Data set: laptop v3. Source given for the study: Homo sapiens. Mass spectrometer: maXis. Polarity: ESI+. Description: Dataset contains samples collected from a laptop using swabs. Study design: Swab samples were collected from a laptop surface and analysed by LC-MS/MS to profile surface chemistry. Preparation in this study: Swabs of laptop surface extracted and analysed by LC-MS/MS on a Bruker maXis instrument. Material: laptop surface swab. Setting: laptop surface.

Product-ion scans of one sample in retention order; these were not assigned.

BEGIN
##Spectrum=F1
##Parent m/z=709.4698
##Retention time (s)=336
m/z (Th)	I(rel)
91.061	9
107.088	15
125.095	10
135.119	9
161.092	15
166.093	13
166.116	10
184.071	13
219.105	9
227.128	18
233.117	10
248.301	11
250.145	15
271.086	10
275.199	14
289.193	10
293.210	10
333.199	11
334.170	11
339.220	10
351.185	11
365.149	16
374.147	9
419.226	10
453.314	11
457.264	9
485.279	9
495.330	12
579.310	10
587.350	10
705.403	12
705.447	10
706.422	13
706.470	11
707.432	19
709.472	100
END

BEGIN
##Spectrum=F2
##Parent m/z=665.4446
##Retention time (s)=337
m/z (Th)	I(rel)
127.107	4
135.084	6
148.107	4
161.136	4
163.072	5
163.113	5
167.071	4
174.093	5
191.150	4
215.111	5
220.103	4
228.124	4
245.059	4
277.173	4
279.206	4
293.179	4
317.194	5
318.065	4
331.187	5
351.198	4
355.194	6
363.046	4
374.748	4
381.212	4
395.268	4
407.239	5
419.249	4
431.280	5
432.371	5
434.258	4
645.321	5
662.398	9
662.433	9
662.752	4
663.403	8
665.442	100
END

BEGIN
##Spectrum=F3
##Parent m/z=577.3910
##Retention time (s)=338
m/z (Th)	I(rel)
109.102	5
133.102	4
149.099	4
151.045	4
163.077	7
193.122	6
227.123	11
259.131	6
265.173	4
273.152	4
275.127	6
277.138	6
277.179	6
318.213	5
326.842	4
333.202	5
335.223	9
337.250	4
361.191	5
363.208	7
365.167	5
375.229	5
377.186	4
377.235	4
391.213	4
395.256	4
419.250	6
434.250	6
435.234	5
447.283	4
457.531	4
475.349	4
563.977	4
575.321	10
575.354	16
577.390	100
END

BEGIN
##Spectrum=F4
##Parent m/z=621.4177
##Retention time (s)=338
m/z (Th)	I(rel)
111.046	6
124.995	7
125.063	7
135.085	6
141.054	6
144.091	6
148.122	7
149.102	11
176.072	6
193.122	7
197.090	6
246.144	6
249.102	10
252.138	6
265.205	6
271.174	7
273.188	6
307.194	6
317.169	11
318.739	6
319.202	6
321.183	6
335.182	6
349.193	8
399.245	6
405.224	6
437.178	6
438.255	6
449.266	6
466.413	6
467.917	6
503.299	7
506.290	7
618.366	8
619.369	24
621.414	100
END

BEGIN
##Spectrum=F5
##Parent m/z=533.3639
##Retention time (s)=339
m/z (Th)	I(rel)
104.107	3
105.036	3
109.911	3
133.063	3
153.051	3
156.083	3
167.065	3
171.115	3
175.147	4
193.126	3
199.060	3
203.102	3
207.133	3
246.140	5
248.122	3
249.149	4
255.153	3
261.135	4
305.140	3
306.052	3
308.100	3
311.173	3
317.177	3
331.232	3
341.215	3
357.228	3
413.871	3
424.419	3
443.312	3
446.220	3
500.775	3
513.367	3
514.552	3
515.357	3
531.363	40
533.370	100
END

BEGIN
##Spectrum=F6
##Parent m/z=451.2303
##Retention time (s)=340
m/z (Th)	I(rel)
82.922	15
93.068	12
105.070	13
107.078	11
109.071	15
109.097	15
110.028	13
117.103	14
119.089	14
123.150	13
161.098	15
165.123	12
166.126	28
172.084	12
174.096	12
177.163	12
179.079	12
190.126	12
193.121	11
195.096	11
201.127	13
205.120	12
222.148	19
232.162	15
238.175	11
244.095	13
280.231	12
307.142	12
328.231	12
330.245	12
340.118	13
375.183	12
421.181	12
449.241	13
449.288	42
451.230	100
END

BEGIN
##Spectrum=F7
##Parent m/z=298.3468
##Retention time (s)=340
m/z (Th)	I(rel)
109.106	4
117.068	8
119.084	7
132.078	7
137.056	6
145.098	5
146.074	7
154.981	6
156.176	6
158.193	17
159.190	14
169.102	10
184.205	6
185.017	8
186.221	19
187.233	5
192.182	5
197.079	6
197.126	5
237.158	4
239.032	5
239.097	6
241.075	5
252.198	4
258.151	8
263.137	5
276.720	5
282.315	6
288.747	8
291.921	6
293.895	7
296.153	7
298.349	100
END

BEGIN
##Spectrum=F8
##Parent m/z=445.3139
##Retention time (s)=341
m/z (Th)	I(rel)
55.934	4
74.040	5
105.030	4
110.022	5
117.077	4
119.061	4
123.084	5
123.115	4
131.084	4
132.051	4
142.129	4
149.143	4
155.070	4
163.027	4
166.090	5
170.102	4
171.998	4
174.135	4
191.150	5
225.129	4
252.031	4
265.108	5
267.180	4
278.264	4
285.166	4
331.190	7
337.183	4
359.237	4
360.232	4
401.274	7
409.292	4
443.130	4
443.172	4
443.247	5
443.285	10
445.314	100
END

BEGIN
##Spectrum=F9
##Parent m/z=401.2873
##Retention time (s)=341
m/z (Th)	I(rel)
74.979	4
91.053	5
97.024	4
97.062	5
101.061	4
110.095	4
137.098	6
145.057	4
145.100	4
147.118	4
155.115	4
165.018	5
166.991	4
176.978	5
183.128	5
188.037	4
195.054	4
195.118	5
221.090	5
231.036	4
231.139	5
251.151	5
283.221	4
283.262	27
284.277	10
291.290	6
296.290	4
297.290	4
305.183	4
323.229	5
355.185	4
359.191	4
379.141	4
381.185	4
399.197	4
401.287	100
END

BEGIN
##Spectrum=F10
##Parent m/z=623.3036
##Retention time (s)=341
m/z (Th)	I(rel)
105.073	14
107.085	25
109.064	20
119.090	13
147.078	22
148.115	16
155.096	13
157.065	15
157.104	15
184.074	21
187.162	13
209.123	13
213.138	14
221.143	13
239.144	14
265.144	18
289.195	18
297.158	14
320.250	14
337.111	16
337.200	19
337.235	14
338.237	15
355.149	16
377.196	14
462.278	14
551.266	21
559.307	14
570.257	14
594.877	13
604.386	18
620.360	15
621.331	17
621.375	18
621.419	37
623.303	100
END

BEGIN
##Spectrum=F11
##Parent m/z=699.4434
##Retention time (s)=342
m/z (Th)	I(rel)
115.057	3
119.082	3
133.094	4
153.091	5
181.081	3
183.066	3
191.120	3
210.141	3
217.133	3
271.161	3
289.162	4
307.139	3
309.237	3
341.210	4
369.193	3
370.223	3
401.228	3
409.248	4
419.224	4
441.261	3
475.235	4
511.341	10
512.332	5
513.315	4
515.369	4
593.326	3
643.384	3
681.433	6
682.428	5
683.384	3
689.380	3
695.435	3
696.399	5
697.380	5
697.425	8
699.443	100
END

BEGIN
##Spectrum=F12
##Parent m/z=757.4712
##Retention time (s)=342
m/z (Th)	I(rel)
111.042	8
123.045	9
135.080	9
142.098	8
175.076	7
184.072	18
185.074	12
197.023	8
207.098	7
209.118	7
227.126	10
257.145	7
275.202	14
287.135	7
321.165	8
346.940	8
357.140	10
359.190	7
365.131	8
401.274	11
412.293	8
459.302	7
460.275	8
509.413	8
519.340	10
531.331	8
533.366	8
571.352	8
587.330	9
608.353	7
659.389	14
753.430	13
754.445	9
754.469	10
755.464	23
757.473	100
END

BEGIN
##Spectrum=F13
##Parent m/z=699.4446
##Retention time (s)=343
m/z (Th)	I(rel)
105.035	5
127.087	4
137.059	5
146.055	4
155.157	4
163.071	6
171.103	8
173.132	5
184.073	4
227.128	5
241.165	4
275.193	6
281.090	4
293.206	4
353.221	6
356.156	9
357.148	4
357.206	5
359.249	4
361.195	6
361.232	5
365.134	12
366.134	4
389.185	4
501.281	6
511.342	12
512.339	7
515.322	4
539.148	4
681.430	12
682.402	5
695.412	6
696.470	4
697.410	11
697.447	6
699.443	100
END

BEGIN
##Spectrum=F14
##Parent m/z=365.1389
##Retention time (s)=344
m/z (Th)	I(rel)
55.019	8
92.060	6
93.064	6
105.032	22
106.076	5
113.035	5
123.084	6
133.100	5
139.007	6
142.039	5
145.098	6
147.117	7
159.113	7
161.126	6
165.991	7
171.120	5
177.026	7
181.060	6
184.069	5
197.132	6
207.165	5
225.052	6
229.073	7
245.103	5
248.787	8
258.091	5
276.201	5
277.170	7
278.921	5
282.095	5
283.885	6
293.170	5
305.215	5
335.881	7
338.287	6
365.137	100
END

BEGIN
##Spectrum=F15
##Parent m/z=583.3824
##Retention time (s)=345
m/z (Th)	I(rel)
110.101	8
113.061	6
124.119	5
131.098	5
137.099	6
153.093	5
155.087	5
160.984	5
171.104	8
184.104	5
191.102	5
195.010	5
195.103	6
219.107	5
223.108	5
238.111	5
267.123	5
275.112	5
287.073	5
287.151	6
287.990	5
339.133	5
339.256	6
354.983	5
365.135	5
371.211	5
400.164	5
419.292	5
480.467	5
497.861	5
539.281	9
544.086	5
565.359	5
580.367	6
581.364	70
583.379	100
END

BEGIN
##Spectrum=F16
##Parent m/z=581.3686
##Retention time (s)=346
m/z (Th)	I(rel)
54.950	27
97.069	25
105.073	42
107.054	30
108.008	26
135.052	25
165.093	25
171.078	26
171.099	25
173.092	25
184.069	25
199.094	28
213.125	41
249.113	26
267.123	52
275.220	26
276.125	26
285.174	40
287.166	36
307.201	35
347.172	36
364.183	28
378.928	26
393.258	34
396.280	32
410.295	31
417.248	28
447.288	27
523.154	26
525.280	31
562.348	29
577.870	28
578.340	41
578.378	42
579.349	87
581.365	100
END

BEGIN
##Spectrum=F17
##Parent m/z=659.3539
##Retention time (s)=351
m/z (Th)	I(rel)
119.084	4
147.119	4
317.211	7
365.136	100
366.138	22
END

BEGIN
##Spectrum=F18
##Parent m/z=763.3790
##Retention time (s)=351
m/z (Th)	I(rel)
146.982	15
203.047	5
221.055	11
321.143	25
365.135	6
421.232	100
422.235	21
END

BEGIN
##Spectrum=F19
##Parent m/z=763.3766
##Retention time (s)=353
m/z (Th)	I(rel)
143.090	6
146.984	10
159.113	5
163.070	5
221.055	6
259.132	6
277.218	5
321.142	38
322.150	11
351.214	5
365.134	19
366.135	4
419.177	4
419.274	6
421.232	100
422.236	27
423.284	5
611.368	4
761.415	4
761.472	7
END

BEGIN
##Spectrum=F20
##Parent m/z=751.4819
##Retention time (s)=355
m/z (Th)	I(rel)
107.071	4
109.062	4
111.042	4
125.098	4
143.083	4
149.130	4
153.084	4
162.134	4
163.077	4
192.105	4
197.129	4
199.054	4
227.126	4
261.224	4
275.035	4
281.137	4
283.014	17
294.216	4
330.230	4
365.135	5
405.270	4
407.175	4
407.278	6
409.283	12
415.252	4
437.208	4
491.326	4
501.563	4
510.354	4
551.252	5
551.302	5
552.299	5
586.306	4
707.286	4
749.460	16
751.481	100
END

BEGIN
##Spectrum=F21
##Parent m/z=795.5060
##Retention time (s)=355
m/z (Th)	I(rel)
93.079	11
123.083	11
132.099	11
133.097	12
149.095	19
157.096	14
161.090	11
183.112	11
185.109	11
185.136	11
193.118	16
209.139	12
217.146	16
218.151	15
313.272	33
331.232	13
360.730	12
365.137	55
366.139	16
391.280	12
449.289	16
451.239	17
451.299	18
452.307	13
453.274	18
453.307	15
455.370	14
456.308	14
457.289	14
637.354	17
637.389	15
792.383	12
792.479	11
793.466	12
793.529	24
795.505	100
END

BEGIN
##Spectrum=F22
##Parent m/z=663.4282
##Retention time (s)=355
m/z (Th)	I(rel)
109.100	4
125.096	7
171.082	5
184.073	5
193.161	5
243.097	7
319.225	6
321.240	4
333.193	4
365.136	89
366.138	24
367.141	11
463.253	4
505.303	4
607.388	4
645.362	4
660.452	5
661.436	6
663.429	100
END

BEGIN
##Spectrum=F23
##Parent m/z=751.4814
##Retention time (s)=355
m/z (Th)	I(rel)
95.049	6
179.066	9
180.063	6
184.072	16
192.064	7
210.104	6
221.123	9
228.132	7
247.090	8
249.156	7
321.207	6
353.246	9
365.138	21
366.147	11
373.191	6
379.219	6
386.210	6
401.434	6
407.272	9
410.252	6
411.250	6
441.265	6
449.179	6
480.262	7
491.343	7
492.349	8
509.369	6
537.317	7
553.312	9
563.359	6
588.385	6
595.349	6
733.431	8
748.451	9
749.492	10
751.477	100
END

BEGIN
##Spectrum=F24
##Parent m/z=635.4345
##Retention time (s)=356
m/z (Th)	I(rel)
107.086	10
124.998	8
125.093	9
138.136	6
145.103	6
159.087	6
159.119	10
160.123	6
161.094	8
163.114	7
167.127	6
184.072	29
214.097	6
217.160	8
229.136	7
243.097	9
251.128	6
275.217	7
293.133	7
293.185	6
311.118	6
335.233	8
337.233	9
339.187	6
349.203	7
365.137	100
366.137	23
367.136	9
405.280	6
415.216	8
503.268	6
632.443	6
632.685	6
633.356	6
633.405	7
635.434	41
END

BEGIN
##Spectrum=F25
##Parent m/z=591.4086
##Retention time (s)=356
m/z (Th)	I(rel)
105.040	14
109.106	15
110.099	17
111.082	18
119.083	27
131.083	18
163.071	17
165.092	17
169.097	14
209.119	15
249.150	17
251.123	22
251.173	14
263.168	19
267.116	20
291.193	23
293.153	15
297.198	15
308.367	16
338.159	15
338.203	17
351.183	15
364.655	17
365.139	56
365.241	15
366.137	47
371.085	15
375.245	18
392.263	16
405.257	20
551.313	15
588.378	17
589.326	23
589.340	25
589.411	20
591.406	100
END

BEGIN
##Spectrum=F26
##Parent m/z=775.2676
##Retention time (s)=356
m/z (Th)	I(rel)
53.030	7
93.072	7
109.068	6
116.894	7
125.058	6
135.080	10
135.116	6
163.082	7
171.103	9
184.072	22
209.059	6
245.159	7
269.191	6
292.166	7
297.232	7
365.136	100
366.141	14
383.242	8
415.228	7
431.239	14
431.273	6
431.303	10
433.288	6
435.276	7
437.200	9
449.373	6
460.216	7
481.332	6
573.330	6
590.359	6
615.369	8
771.481	7
772.460	7
772.504	18
773.407	8
773.501	14
END

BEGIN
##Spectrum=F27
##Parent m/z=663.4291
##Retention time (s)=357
m/z (Th)	I(rel)
109.102	2
121.065	2
125.095	2
154.087	2
167.115	2
171.102	3
184.075	2
210.086	2
223.132	2
227.128	4
231.212	2
242.152	2
243.101	2
245.137	2
246.140	2
290.215	2
291.154	2
313.273	3
314.280	2
319.216	2
321.223	2
323.179	2
365.135	40
366.139	20
367.145	3
377.231	3
419.204	2
461.257	2
463.254	3
464.247	3
484.319	2
519.328	2
660.372	2
660.439	2
661.435	6
663.429	100
END

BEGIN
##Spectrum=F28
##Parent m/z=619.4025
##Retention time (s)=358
m/z (Th)	I(rel)
105.071	3
121.045	3
130.036	3
135.027	3
135.077	3
147.078	4
179.101	3
183.112	3
197.132	3
207.139	4
219.103	3
242.002	3
269.184	3
295.257	3
297.938	3
303.235	4
304.190	4
304.237	3
307.222	3
319.200	5
321.242	14
322.246	4
335.129	6
338.133	3
347.221	4
351.179	3
351.227	4
365.135	4
379.261	3
391.283	3
419.218	3
427.316	3
501.313	4
616.435	3
617.414	12
619.404	100
END

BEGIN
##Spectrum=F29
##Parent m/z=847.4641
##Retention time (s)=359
m/z (Th)	I(rel)
121.101	14
184.075	13
225.156	9
227.129	11
237.154	10
253.153	10
259.158	10
267.122	9
277.161	11
297.139	12
301.192	10
312.849	9
347.108	13
348.100	9
373.234	11
406.132	9
406.172	10
429.176	30
447.267	9
467.337	9
475.285	10
478.304	11
497.311	11
509.374	15
515.353	11
525.305	12
531.369	14
584.327	9
591.220	29
592.231	12
659.347	19
660.361	12
685.417	12
845.473	9
845.521	10
847.464	100
END

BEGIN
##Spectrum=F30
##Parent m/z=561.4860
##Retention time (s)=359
m/z (Th)	I(rel)
68.035	31
108.121	35
109.101	53
120.851	34
123.081	32
125.089	32
133.107	35
135.120	45
139.037	36
144.060	31
149.101	32
157.100	42
192.146	31
196.108	40
211.067	32
219.179	32
279.226	65
293.129	55
307.261	42
309.175	31
321.277	37
335.205	47
345.208	100
359.235	42
387.302	32
427.251	33
435.278	35
435.346	34
457.234	42
505.300	43
515.344	47
545.346	40
559.316	78
559.345	58
559.408	36
561.487	75
END

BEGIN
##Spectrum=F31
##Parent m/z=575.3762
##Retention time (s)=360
m/z (Th)	I(rel)
105.036	5
107.088	9
147.121	6
175.142	6
197.104	6
214.129	6
219.103	7
220.134	6
227.126	6
233.118	9
263.211	6
267.152	12
272.158	6
275.201	6
276.089	6
279.159	6
295.121	6
301.144	16
317.220	9
331.156	7
331.193	8
339.158	6
358.713	6
361.249	5
371.157	9
371.242	8
374.071	6
391.208	7
424.399	6
486.667	6
501.311	9
541.855	6
572.370	6
573.317	7
573.400	21
575.375	100
END

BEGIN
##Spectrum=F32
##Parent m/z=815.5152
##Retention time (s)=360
m/z (Th)	I(rel)
121.099	6
135.083	5
139.075	6
157.100	4
159.123	4
163.118	4
194.098	7
283.279	4
287.166	4
301.236	4
315.183	5
317.212	4
331.171	5
365.135	5
366.129	4
366.228	5
367.239	4
384.219	5
387.199	4
418.081	4
431.290	4
436.250	4
443.282	5
471.197	4
487.233	4
501.260	4
501.289	4
550.363	4
561.338	4
604.397	4
729.413	8
812.014	6
812.470	4
812.545	5
813.457	5
815.512	100
END

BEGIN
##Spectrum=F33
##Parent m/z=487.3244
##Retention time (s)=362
m/z (Th)	I(rel)
96.936	10
107.049	11
109.101	9
125.058	9
130.123	9
141.071	9
142.941	10
143.083	11
163.022	9
167.104	9
177.171	9
196.125	10
201.184	12
221.806	10
222.111	9
227.075	9
230.991	10
233.113	11
238.913	9
239.146	11
254.154	9
271.237	10
288.149	9
293.204	10
308.101	10
320.147	9
322.129	10
327.134	10
349.177	9
412.065	10
413.196	12
443.310	13
451.339	9
485.285	14
485.332	27
487.323	100
END

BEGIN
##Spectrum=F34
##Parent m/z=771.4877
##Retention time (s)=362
m/z (Th)	I(rel)
109.100	7
155.064	5
158.091	5
171.084	4
192.102	4
200.104	5
201.088	4
245.125	11
249.107	4
261.189	4
298.186	5
353.237	5
384.044	5
391.287	5
409.224	4
425.219	5
432.198	5
441.278	6
453.255	6
477.290	5
480.201	5
493.380	5
506.359	5
535.318	5
549.346	7
571.407	5
685.365	5
685.409	7
740.539	5
767.491	6
768.001	6
768.487	4
769.376	4
769.442	10
769.486	9
771.490	100
END

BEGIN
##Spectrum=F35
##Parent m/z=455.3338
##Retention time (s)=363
m/z (Th)	I(rel)
93.070	6
105.066	6
107.102	6
115.067	5
130.075	5
133.100	5
137.054	5
143.083	9
155.087	5
155.107	6
157.085	5
162.127	6
168.100	5
189.118	6
209.041	6
210.066	5
211.148	7
223.111	5
239.078	5
247.124	5
275.105	6
276.108	5
289.145	5
296.252	5
302.334	5
308.817	5
356.235	6
399.281	6
400.239	5
437.297	5
452.294	5
453.189	6
453.242	5
453.295	11
453.798	15
455.335	100
END

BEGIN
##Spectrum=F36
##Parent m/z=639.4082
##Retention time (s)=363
m/z (Th)	I(rel)
111.059	1
124.998	1
127.035	2
133.100	2
155.068	2
156.071	1
171.064	3
175.110	1
183.108	1
184.073	23
185.080	1
186.086	1
199.093	3
200.097	2
216.096	2
218.076	2
229.098	2
271.155	3
287.140	4
317.215	1
331.175	2
347.172	1
365.133	13
365.190	2
366.144	2
375.199	3
391.194	2
419.219	1
436.345	1
553.295	9
554.296	3
567.311	1
607.896	1
636.418	1
637.372	1
639.409	100
END

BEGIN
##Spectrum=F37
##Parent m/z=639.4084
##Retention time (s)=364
m/z (Th)	I(rel)
119.084	1
125.000	5
127.035	2
142.093	1
155.067	2
156.076	3
159.112	1
171.063	3
171.098	2
184.073	30
185.077	3
186.081	2
188.063	1
199.095	2
200.099	1
201.161	1
214.129	2
215.091	2
243.119	2
259.115	2
287.144	3
301.155	1
347.164	1
359.202	1
361.193	1
365.135	9
366.136	2
375.201	1
419.220	2
435.314	1
513.258	2
553.300	6
554.297	2
636.427	1
637.388	2
639.407	100
END

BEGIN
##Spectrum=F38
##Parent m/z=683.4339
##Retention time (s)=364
m/z (Th)	I(rel)
135.124	4
144.077	4
145.102	5
184.073	16
199.095	5
200.125	4
211.090	6
215.083	5
216.068	4
223.143	6
230.145	4
255.175	4
257.131	4
301.211	8
331.165	6
347.166	8
365.137	5
376.320	4
381.169	4
404.251	4
428.789	5
435.231	5
463.176	4
469.312	6
469.402	4
493.307	5
495.340	4
507.297	6
597.332	4
606.415	4
619.317	6
651.416	9
679.457	5
680.419	8
681.441	11
683.433	100
END

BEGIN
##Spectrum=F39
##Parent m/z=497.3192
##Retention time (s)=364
m/z (Th)	I(rel)
95.091	2
102.065	2
105.072	2
107.083	2
109.062	3
110.103	2
121.099	3
123.116	2
127.116	4
133.103	2
137.121	2
149.023	2
155.095	3
181.027	2
183.123	2
189.158	5
201.156	2
205.129	3
209.199	2
217.143	5
229.205	2
240.995	2
255.143	2
255.213	2
337.270	3
338.274	3
353.220	2
360.217	2
361.212	3
402.035	3
462.355	3
479.357	3
481.299	2
492.956	2
495.330	5
497.319	100
END

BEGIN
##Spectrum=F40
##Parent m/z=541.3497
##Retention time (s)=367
m/z (Th)	I(rel)
102.068	1
133.087	2
135.117	1
137.082	1
145.110	1
149.101	1
177.120	1
197.129	1
199.124	1
217.085	1
227.131	3
234.118	2
245.143	2
265.141	1
282.305	1
283.262	2
285.146	1
289.190	1
328.725	1
337.267	2
341.201	1
351.250	2
429.321	1
439.263	2
449.301	2
487.765	1
507.368	1
525.357	1
538.341	3
538.442	1
538.591	1
538.829	3
538.991	1
539.352	7
539.827	2
541.346	100
END
